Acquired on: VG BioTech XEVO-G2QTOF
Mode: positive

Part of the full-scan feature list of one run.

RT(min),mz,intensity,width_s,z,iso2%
4.30,255.154,2.2e2,5,-,-
4.30,125.095,1.0e2,5,-,-
4.30,591.148,1.1e2,3,-,-
4.31,637.176,1.7e2,5,-,-
4.31,547.229,1.4e2,3,-,-
4.32,637.147,3.1e2,3,1,-
4.33,149.134,1.4e2,4,-,-
4.33,578.396,1.3e2,2,-,-
4.33,141.089,2.4e2,9,-,-
4.33,205.090,1.1e2,2,-,-
4.34,251.136,2.3e2,2,-,-
4.34,135.079,1.4e2,2,-,-
4.34,169.975,1.8e2,6,-,-
4.34,735.324,1.6e2,4,-,-
4.34,565.164,1.1e2,3,-,-
4.35,171.991,2.4e2,11,-,-
4.35,156.965,1.1e2,2,-,-
4.35,184.982,1.0e2,3,-,-
4.36,416.269,3.2e2,3,-,-
4.36,149.130,2.6e2,1,-,-
4.36,130.970,2.0e2,7,-,-
4.36,207.136,1.7e2,4,-,-
4.36,202.953,1.2e2,8,-,-
4.36,145.047,1.1e2,4,-,-
4.37,137.093,3.6e2,5,-,-
4.37,424.121,1.9e2,5,-,-
4.38,405.134,3.2e2,3,-,-
4.38,182.988,2.0e2,4,-,-
4.38,141.956,1.6e2,3,-,-
4.38,199.986,1.5e2,8,-,-
4.38,188.958,1.4e2,3,-,-
4.38,393.184,1.2e2,3,-,-
4.38,141.091,2.5e2,6,-,-
4.39,154.993,2.4e2,5,-,-
4.39,153.126,1.0e2,3,-,-
4.42,211.131,1.4e2,3,-,-
4.42,151.110,1.4e2,5,-,-
4.43,416.259,2.0e2,7,-,-
4.43,787.208,1.6e2,4,-,-
4.43,155.107,1.1e2,6,-,-
4.44,130.963,2.8e2,4,-,-
4.44,181.121,1.5e2,12,-,-
4.44,163.151,1.4e2,3,-,-
4.44,125.096,1.2e2,6,-,-
4.45,154.988,1.4e2,6,-,-
4.45,197.116,1.9e2,9,-,-
4.45,465.098,1.9e2,3,-,-
4.45,156.964,1.1e2,4,-,-
4.46,197.121,1.6e2,4,-,-
4.46,90.505,1.1e2,2,-,-
4.46,565.202,2.0e2,2,-,-
4.46,149.047,1.5e2,5,-,-
4.46,147.929,1.1e2,4,-,-
4.46,285.634,1.8e2,3,-,-
4.46,102.032,1.1e2,9,-,-
4.47,294.630,1.4e2,2,-,-
4.47,157.998,1.3e2,2,-,-
4.48,102.034,1.1e2,4,-,-
4.49,211.128,2.4e2,4,-,-
4.49,149.043,1.7e2,3,-,-
4.50,636.241,3.5e2,5,-,-
4.50,130.964,3.4e2,6,-,-
4.51,163.038,2.0e2,12,-,-
4.51,424.125,1.5e2,3,-,-
4.51,273.080,1.5e2,6,-,-
4.51,371.197,2.7e2,5,-,-
4.51,594.312,2.6e2,5,-,-
4.51,173.131,2.5e2,4,-,-
4.51,135.081,1.7e2,3,-,-
4.52,149.135,2.8e2,5,-,-
4.52,778.236,1.5e2,5,-,-
4.52,153.125,1.1e2,7,-,-
4.52,163.147,1.0e2,4,-,-
4.53,128.951,2.6e2,4,-,-
4.53,193.159,1.9e2,4,-,-
4.53,207.140,1.3e2,4,-,-
4.57,678.256,1.4e2,5,-,-
4.57,535.107,3.7e2,5,-,-
4.57,211.136,1.4e2,6,-,-
4.57,169.977,3.3e2,16,-,-
4.57,253.143,2.3e2,5,-,-
4.58,159.066,3.1e2,2,-,-
4.58,727.187,2.4e2,2,-,-
4.58,254.151,1.4e2,2,-,-
4.58,171.149,1.3e2,4,-,-
4.58,287.052,1.1e2,2,-,-
4.58,197.117,1.3e2,6,-,-
4.58,130.008,1.2e2,6,-,-
4.59,535.092,1.4e2,2,-,-
4.59,301.076,1.4e2,2,-,-
4.59,465.134,2.3e2,1,-,-
4.59,153.128,1.2e2,3,-,-
4.60,154.990,2.2e2,1,-,-
4.60,235.131,1.4e2,6,-,-
4.60,182.960,1.3e2,1,-,-
4.60,163.043,1.9e2,2,-,-
4.60,163.034,1.2e2,2,-,-
4.60,433.126,1.0e2,2,-,-
4.61,251.139,1.1e2,3,-,-
4.61,236.143,1.6e2,1,-,-
4.61,565.214,1.2e2,1,-,-
4.62,182.987,2.8e2,3,-,-
4.62,359.157,1.9e2,1,-,-
4.62,169.982,1.5e2,3,-,-
4.62,778.260,2.8e2,4,-,-
4.62,433.100,1.3e2,2,-,-
4.62,202.951,1.3e2,2,-,-
4.62,158.006,1.3e2,2,-,-
4.63,169.977,2.9e2,4,-,-
4.63,630.212,2.6e2,4,-,-
4.63,154.990,2.5e2,2,-,-
4.63,119.085,2.2e2,2,-,-
4.63,171.996,2.0e2,6,-,-
4.63,625.146,1.5e2,1,-,-
4.64,243.082,3.5e2,1,-,-
4.64,649.206,2.4e2,1,-,-
4.64,141.090,1.1e2,2,-,-
4.64,629.161,1.1e2,2,-,-
4.64,110.019,3.3e2,7,-,-
4.64,237.151,1.4e2,2,-,-
4.64,186.957,3.1e2,9,-,-
4.64,650.235,2.6e2,3,-,-
4.65,199.991,1.7e2,2,-,-
4.65,576.263,1.5e2,1,-,-
4.65,635.208,1.4e2,3,-,-
4.66,604.251,1.5e2,2,-,-
4.66,125.096,1.4e2,3,-,-
4.66,582.209,1.2e2,3,-,-
4.66,163.038,2.2e2,3,-,-
4.66,779.256,1.4e2,2,-,-
4.66,153.127,1.4e2,3,-,-
4.66,450.128,1.3e2,2,-,-
4.66,581.210,1.2e2,3,-,-
4.67,631.210,2.1e2,2,-,-
4.67,223.989,1.4e2,3,-,-
4.67,765.295,1.4e2,3,-,-
4.68,171.105,2.3e2,2,-,-
4.68,590.266,1.5e2,2,-,-
4.68,191.143,3.6e2,4,-,-
4.69,545.204,1.4e2,2,-,-
4.69,236.146,1.2e2,3,-,-
4.69,514.290,1.0e2,2,-,-
4.69,90.504,1.4e2,2,-,-
4.70,385.257,1.6e2,4,-,-
4.70,163.035,1.4e2,1,-,-
4.70,171.991,1.6e2,5,-,-
4.70,182.983,1.8e2,11,-,-
4.70,111.522,1.5e2,2,-,-
4.70,89.504,1.3e2,6,-,-
4.70,616.172,1.2e2,2,-,-
4.70,171.101,1.0e2,1,-,-
4.71,195.137,2.1e2,4,-,-
4.71,211.134,1.2e2,4,-,-
4.71,224.163,1.1e2,6,-,-
4.71,563.187,1.1e2,3,-,-
4.71,820.288,1.9e2,2,-,-
4.71,643.164,1.5e2,4,-,-
4.71,620.251,1.2e2,3,-,-
4.71,630.194,2.6e2,2,-,-
4.71,158.005,1.6e2,3,-,-
4.71,133.098,1.5e2,3,-,-
4.74,692.236,1.8e2,3,-,-
4.74,565.198,1.5e2,3,-,-
4.75,565.224,1.1e2,3,-,-
4.75,191.142,2.7e2,4,-,-
4.75,211.168,1.2e2,2,-,-
4.76,509.179,3.6e2,1,-,-
4.76,457.210,2.4e2,4,-,-
4.76,877.769,1.9e2,5,-,-
4.76,560.386,1.3e2,4,-,-
4.76,427.162,2.9e2,4,-,-
4.76,631.214,1.5e2,5,-,-
4.76,779.256,1.5e2,4,-,-
4.77,878.180,1.9e2,3,-,-
4.77,158.004,1.5e2,3,-,-
4.77,1006.641,1.4e2,3,-,-
4.77,153.127,1.3e2,8,-,-
4.78,588.265,2.8e2,3,-,-
4.78,560.393,1.4e2,4,-,-
4.78,877.566,1.2e2,4,-,-
4.79,433.115,2.9e2,3,-,-
4.80,763.245,2.2e2,3,-,-
4.80,359.147,1.7e2,5,-,-
4.80,182.985,1.5e2,4,-,-
4.80,661.250,1.4e2,5,-,-
4.81,186.955,2.7e2,4,-,-
4.81,197.118,1.6e2,11,-,-
4.82,690.225,3.1e2,4,-,-
4.82,169.978,2.8e2,6,-,-
4.83,762.280,1.7e2,3,-,-
4.83,650.230,1.6e2,3,-,-
4.83,141.957,1.5e2,5,-,-
4.83,245.110,1.5e2,2,-,-
4.84,181.123,1.1e2,4,-,-
4.85,207.163,2.4e2,3,-,-
4.85,125.094,1.5e2,5,-,-
4.85,650.215,1.4e2,5,-,-
4.85,224.163,1.1e2,8,-,-
4.85,191.140,1.6e2,4,-,-
4.86,449.099,2.2e2,4,-,-
